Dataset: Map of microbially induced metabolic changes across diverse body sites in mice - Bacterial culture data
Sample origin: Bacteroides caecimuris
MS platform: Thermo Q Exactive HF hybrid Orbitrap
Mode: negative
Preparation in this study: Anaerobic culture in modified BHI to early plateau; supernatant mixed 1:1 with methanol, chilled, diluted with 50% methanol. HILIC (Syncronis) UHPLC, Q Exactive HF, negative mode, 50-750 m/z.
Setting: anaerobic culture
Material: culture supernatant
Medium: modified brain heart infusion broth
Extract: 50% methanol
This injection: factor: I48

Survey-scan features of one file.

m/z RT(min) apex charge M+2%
83.025 3.21 1.7e5 1 -
227.103 3.22 8.8e5 1 -
131.071 3.22 4.8e5 1 -
117.055 3.22 1.4e5 - -
84.009 3.23 9.6e5 1 -
328.077 3.23 8.0e5 1 1
183.933 3.23 4.8e5 1 2
103.040 3.23 2.1e5 1 -
111.019 3.23 2.0e5 1 -
165.055 3.23 1.5e5 1 -
134.894 3.24 8.0e5 - -
136.891 3.24 2.6e5 - -
243.061 3.25 1.9e6 1 1
289.066 3.25 1.2e6 1 1
279.037 3.25 3.5e5 1 27
258.097 3.25 1.9e5 1 -
100.933 3.27 8.3e6 1 3
101.933 3.27 9.2e5 1 1
333.092 3.27 5.4e5 1 2
98.939 3.27 4.3e5 - -
200.858 3.27 1.8e5 - -
142.928 3.27 1.6e5 - -
218.102 3.32 2.0e5 1 -
225.087 3.34 1.0e6 1 1
114.019 3.34 4.0e5 1 -
211.071 3.39 9.2e5 1 1
275.102 3.40 1.3e5 1 -
188.949 3.42 5.1e5 - -
89.024 3.43 1.3e7 1 1
90.027 3.43 4.5e5 - -
213.087 3.44 5.7e5 1 -
201.037 3.44 2.4e5 1 -
75.008 3.46 2.6e5 - -
105.960 3.47 6.9e5 - -
90.009 3.47 2.9e5 1 -
126.904 3.50 5.0e5 - -
244.081 3.51 5.9e5 1 1
200.092 3.51 1.4e5 1 -
105.989 3.55 6.7e5 - -
261.087 3.58 3.3e5 1 -
269.086 3.59 3.9e5 1 2
245.059 3.59 2.1e5 1 5
85.999 3.64 1.5e5 - -
264.071 3.64 1.4e5 1 -
315.118 3.67 6.5e5 1 2
130.087 3.67 4.1e5 1 -
187.006 3.67 1.9e5 1 4
173.092 3.68 2.6e5 1 -
199.071 3.69 2.3e6 1 1
250.950 3.70 1.6e5 1 -
151.025 3.71 8.8e6 1 -
161.045 3.71 1.4e5 1 -
137.035 3.84 5.9e5 1 -
220.813 3.84 2.1e5 - -
148.007 3.85 2.4e5 1 3
149.045 3.87 2.3e5 1 -
116.071 3.87 1.4e5 1 -
218.816 3.88 2.3e5 - -
239.076 3.88 1.7e5 1 -
135.970 3.91 2.7e5 - -
57.975 3.92 2.3e6 1 6
210.087 3.92 1.9e5 1 -
178.880 3.93 2.0e6 1 44
157.900 3.93 1.2e6 1 4
264.828 3.93 5.4e5 1 29
287.835 3.93 3.8e5 - -
241.822 3.93 3.5e5 1 61
199.880 3.93 1.4e5 - -
192.033 3.96 3.4e6 1 4
114.055 3.96 2.9e5 1 -
172.061 3.99 1.5e5 1 -
157.011 4.02 2.6e5 1 -
101.024 4.03 1.3e5 - -
216.050 4.06 5.9e5 1 1
207.076 4.06 2.1e5 1 -
164.071 4.06 2.1e5 1 -
247.808 4.07 1.6e5 - -
243.967 4.10 1.4e6 1 3
99.925 4.10 6.0e5 - -
119.975 4.10 4.7e5 1 4
136.985 4.10 1.6e5 1 -
244.967 4.10 1.5e5 1 -
115.003 4.11 1.0e7 1 1
71.014 4.11 8.9e5 1 -
116.928 4.11 7.3e5 - -
231.013 4.11 5.9e5 1 2
182.990 4.11 3.2e5 1 -
252.995 4.11 3.0e5 1 -
214.928 4.11 2.4e5 1 -
241.082 4.11 2.1e5 1 -
205.034 4.11 1.9e5 1 -
227.016 4.11 1.8e5 1 -
224.802 4.11 1.6e5 - -
318.736 4.11 1.3e5 - -
57.975 4.13 1.3e6 - -
126.904 4.13 7.8e5 - -
316.737 4.13 3.1e5 - -
354.202 4.13 1.5e5 1 -
295.065 4.16 2.4e5 - -
197.807 4.17 8.1e5 1 47
